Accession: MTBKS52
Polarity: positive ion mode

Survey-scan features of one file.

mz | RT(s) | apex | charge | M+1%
482.464 | 1067 | 3.3e1 | - | -
732.733 | 1067 | 3.3e1 | - | -
504.452 | 1067 | 2.6e1 | - | -
589.540 | 1067 | 6.7e1 | - | -
569.577 | 1067 | 4.8e1 | - | -
537.517 | 1067 | 4.7e1 | - | -
675.671 | 1067 | 3.3e1 | - | -
748.746 | 1067 | 2.0e1 | - | -
476.413 | 1067 | 1.7e1 | - | -
103.956 | 1068 | 6.8e1 | - | -
586.534 | 1068 | 4.4e1 | - | -
541.553 | 1068 | 3.7e1 | - | -
640.655 | 1068 | 3.5e1 | - | -
625.520 | 1068 | 3.4e1 | - | -
527.846 | 1069 | 3.9e1 | - | -
121.960 | 1069 | 7.0e1 | - | -
458.816 | 1069 | 5.4e1 | - | -
139.927 | 1070 | 5.6e1 | - | -
165.985 | 1070 | 6.7e1 | - | -
358.811 | 1070 | 5.6e1 | - | -
363.792 | 1070 | 3.4e1 | - | -
126.966 | 1071 | 5.9e1 | - | -
263.866 | 1071 | 3.8e1 | - | -
180.991 | 1071 | 2.0e1 | - | -
110.521 | 1071 | 4.0e1 | - | -
163.993 | 1072 | 3.7e1 | - | -
201.002 | 1072 | 2.1e1 | - | -
112.516 | 1072 | 1.8e1 | - | -
358.817 | 1072 | 4.6e1 | - | -
434.721 | 1072 | 2.7e1 | - | -
239.888 | 1073 | 5.0e1 | - | -
253.912 | 1073 | 2.1e1 | - | -
294.867 | 1074 | 7.0e1 | - | -
133.929 | 1074 | 6.9e1 | - | -
277.875 | 1074 | 2.6e1 | - | -
156.970 | 1074 | 5.9e1 | - | -
294.864 | 1074 | 5.1e1 | - | -
425.777 | 1074 | 3.9e1 | - | -
292.866 | 1074 | 1.6e1 | - | -
110.519 | 1075 | 5.4e1 | - | -
304.890 | 1075 | 5.6e1 | - | -
156.967 | 1075 | 5.3e1 | - | -
230.884 | 1075 | 2.1e1 | - | -
103.956 | 1076 | 1.6e1 | - | -
109.021 | 1076 | 2.8e1 | - | -
138.996 | 1076 | 1.9e1 | - | -
574.678 | 1077 | 1.8e1 | - | -
125.471 | 1077 | 2.0e1 | - | -
405.793 | 1077 | 1.8e1 | - | -
603.682 | 1077 | 1.8e1 | - | -
455.768 | 1078 | 3.9e1 | - | -
127.454 | 1078 | 2.0e1 | - | -
171.993 | 1078 | 6.1e1 | - | -
305.868 | 1078 | 6.0e1 | - | -
210.926 | 1078 | 5.9e1 | - | -
310.850 | 1078 | 5.5e1 | 1 | 29
350.865 | 1078 | 3.5e1 | - | -
223.985 | 1078 | 2.3e1 | - | -
125.969 | 1078 | 2.2e1 | - | -
206.428 | 1078 | 1.5e1 | - | -
338.842 | 1079 | 7.1e1 | - | -
127.457 | 1079 | 2.0e1 | - | -
500.767 | 1079 | 2.0e1 | - | -
103.958 | 1079 | 1.9e1 | - | -
562.666 | 1079 | 1.8e1 | - | -
579.689 | 1079 | 1.6e1 | - | -
187.967 | 1079 | 1.5e1 | - | -
210.920 | 1079 | 5.2e1 | - | -
133.970 | 1079 | 2.8e1 | - | -
387.831 | 1079 | 2.4e1 | - | -
174.947 | 1079 | 1.2e1 | - | -
414.745 | 1080 | 6.2e1 | - | -
223.910 | 1080 | 3.7e1 | - | -
415.752 | 1080 | 3.1e1 | - | -
136.461 | 1080 | 2.5e1 | - | -
340.840 | 1080 | 1.5e1 | - | -
385.825 | 1080 | 7.2e1 | - | -
131.933 | 1080 | 2.6e1 | - | -
275.889 | 1081 | 3.3e1 | - | -
185.915 | 1081 | 2.3e1 | - | -
241.391 | 1081 | 1.9e1 | - | -
145.985 | 1081 | 1.3e1 | - | -
269.900 | 1081 | 1.2e1 | - | -
410.774 | 1081 | 3.2e1 | - | -
503.760 | 1081 | 3.1e1 | - | -
160.972 | 1081 | 1.5e1 | - | -
174.447 | 1081 | 1.4e1 | - | -
185.962 | 1082 | 6.2e1 | 2 | 22
144.938 | 1082 | 1.6e1 | - | -
508.725 | 1082 | 1.4e1 | - | -
171.993 | 1082 | 5.3e1 | - | -
134.475 | 1082 | 1.5e1 | - | -
166.452 | 1082 | 1.4e1 | - | -
725.581 | 1082 | 1.4e1 | - | -
108.963 | 1082 | 1.2e1 | - | -
210.925 | 1083 | 3.8e1 | - | -
126.964 | 1083 | 2.5e1 | - | -
560.671 | 1083 | 2.0e1 | - | -
422.781 | 1083 | 1.9e1 | - | -
173.951 | 1083 | 1.4e1 | - | -
305.873 | 1083 | 6.2e1 | - | -
532.691 | 1083 | 2.0e1 | - | -
199.990 | 1083 | 1.7e1 | - | -
191.934 | 1083 | 1.6e1 | - | -
117.964 | 1083 | 1.4e1 | - | -
304.889 | 1084 | 2.6e1 | - | -
412.758 | 1084 | 2.4e1 | - | -
151.952 | 1084 | 1.6e1 | - | -
165.448 | 1085 | 6.1e1 | - | -
293.848 | 1085 | 7.0e1 | - | -
143.959 | 1085 | 4.5e1 | - | -
410.772 | 1085 | 2.9e1 | - | -
152.995 | 1085 | 1.3e1 | - | -
143.963 | 1086 | 4.4e1 | - | -
125.965 | 1086 | 1.5e1 | - | -
103.957 | 1086 | 1.4e1 | - | -
260.878 | 1086 | 2.3e1 | - | -
439.789 | 1086 | 1.4e1 | - | -
310.852 | 1087 | 6.0e1 | - | -
264.860 | 1087 | 1.4e1 | - | -
451.778 | 1088 | 1.9e1 | - | -
144.935 | 1088 | 1.8e1 | - | -
303.887 | 1089 | 3.0e1 | - | -
291.866 | 1089 | 2.1e1 | - | -
453.784 | 1089 | 1.7e1 | - | -
263.864 | 1090 | 3.2e1 | - | -
338.847 | 1091 | 4.0e1 | - | -
149.957 | 1091 | 1.9e1 | - | -
310.850 | 1091 | 4.4e1 | - | -
125.962 | 1091 | 1.4e1 | - | -
334.866 | 1092 | 3.0e1 | - | -
144.986 | 1093 | 1.3e1 | - | -
139.966 | 1094 | 5.5e1 | - | -
275.890 | 1094 | 2.5e1 | - | -
131.966 | 1094 | 1.6e1 | - | -
193.919 | 1095 | 7.2e1 | - | -
236.949 | 1095 | 1.6e1 | - | -
159.965 | 1095 | 5.1e1 | - | -
408.785 | 1095 | 2.4e1 | - | -
156.967 | 1096 | 1.5e1 | - | -
246.865 | 1096 | 5.8e1 | - | -
115.967 | 1096 | 3.0e1 | - | -
263.871 | 1097 | 2.8e1 | - | -
276.899 | 1097 | 1.9e1 | - | -
193.923 | 1097 | 6.1e1 | - | -
149.953 | 1097 | 2.3e1 | - | -
303.879 | 1098 | 1.8e1 | - | -
111.970 | 1098 | 3.7e1 | - | -
253.855 | 1099 | 1.5e1 | - | -
408.783 | 1100 | 1.7e1 | - | -
145.931 | 1101 | 3.9e1 | - | -
363.784 | 1101 | 1.4e1 | - | -
107.954 | 1101 | 1.4e1 | - | -
334.869 | 1102 | 1.3e1 | - | -
140.958 | 1102 | 1.2e1 | - | -
112.957 | 1102 | 2.4e1 | - | -
287.898 | 1102 | 1.2e1 | - | -
304.885 | 1103 | 1.2e1 | - | -
210.926 | 1103 | 1.2e1 | - | -
363.793 | 1104 | 1.2e1 | - | -
143.961 | 1105 | 4.1e1 | - | -
112.962 | 1105 | 2.0e1 | - | -
259.873 | 1105 | 1.5e1 | - | -
334.881 | 1105 | 1.4e1 | - | -
128.952 | 1107 | 6.5e1 | - | -
246.863 | 1107 | 3.2e1 | - | -
111.023 | 1107 | 1.4e1 | - | -
117.935 | 1108 | 3.9e1 | - | -
145.932 | 1108 | 3.7e1 | - | -
118.945 | 1109 | 5.6e1 | - | -
142.962 | 1110 | 3.6e1 | - | -
135.945 | 1111 | 2.9e1 | - | -
115.968 | 1111 | 1.6e1 | - | -
275.885 | 1111 | 1.3e1 | - | -
159.968 | 1112 | 3.3e1 | - | -
186.958 | 1112 | 3.6e1 | - | -
143.960 | 1113 | 3.9e1 | - | -
258.882 | 1114 | 4.6e1 | - | -
130.968 | 1116 | 5.1e1 | - | -
146.937 | 1118 | 2.1e1 | - | -
111.967 | 1119 | 1.2e1 | - | -
117.935 | 1120 | 3.7e1 | - | -
258.881 | 1121 | 3.5e1 | - | -
139.967 | 1121 | 3.4e1 | - | -
112.960 | 1121 | 1.6e1 | - | -
145.934 | 1122 | 4.4e1 | - | -
118.943 | 1123 | 6.1e1 | - | -
146.938 | 1124 | 2.4e1 | - | -
258.886 | 1125 | 2.5e1 | - | -
114.966 | 1125 | 2.1e1 | - | -
117.936 | 1126 | 4.6e1 | - | -
143.958 | 1126 | 2.9e1 | - | -
163.943 | 1128 | 1.6e1 | - | -
145.934 | 1128 | 4.8e1 | - | -
107.953 | 1129 | 2.4e1 | - | -
128.952 | 1130 | 4.7e1 | - | -
145.930 | 1132 | 4.4e1 | - | -
263.867 | 1132 | 1.7e1 | - | -
186.955 | 1133 | 3.0e1 | - | -
135.944 | 1134 | 2.9e1 | - | -
262.867 | 1134 | 1.5e1 | - | -
114.970 | 1134 | 1.5e1 | - | -
113.965 | 1138 | 6.9e1 | - | -
163.104 | 1138 | 1.4e1 | - | -
139.963 | 1139 | 1.9e1 | - | -
143.957 | 1139 | 3.5e1 | - | -
142.962 | 1141 | 1.8e1 | - | -
107.950 | 1142 | 2.3e1 | - | -
159.972 | 1142 | 1.6e1 | - | -
146.936 | 1142 | 2.2e1 | - | -
145.933 | 1143 | 5.2e1 | - | -
143.963 | 1143 | 3.1e1 | - | -
262.863 | 1144 | 1.4e1 | - | -
100.934 | 1144 | 2.1e1 | - | -
263.866 | 1144 | 1.7e1 | - | -
163.941 | 1145 | 2.1e1 | - | -
107.956 | 1145 | 2.0e1 | - | -
107.951 | 1146 | 2.1e1 | - | -
159.967 | 1146 | 1.4e1 | - | -
135.947 | 1147 | 4.1e1 | - | -
128.951 | 1148 | 4.2e1 | - | -
135.944 | 1149 | 4.2e1 | - | -
186.956 | 1154 | 3.2e1 | - | -
135.949 | 1155 | 4.6e1 | - | -
128.954 | 1155 | 4.2e1 | - | -
139.964 | 1156 | 1.8e1 | - | -
128.950 | 1157 | 4.2e1 | - | -
107.951 | 1157 | 2.1e1 | - | -
100.936 | 1157 | 1.4e1 | - | -
263.867 | 1158 | 1.3e1 | - | -
113.963 | 1159 | 5.4e1 | - | -
145.933 | 1159 | 4.6e1 | - | -
159.964 | 1159 | 1.4e1 | - | -
146.939 | 1160 | 1.9e1 | - | -
186.962 | 1161 | 2.8e1 | - | -
128.952 | 1165 | 4.1e1 | - | -
139.965 | 1165 | 1.4e1 | - | -
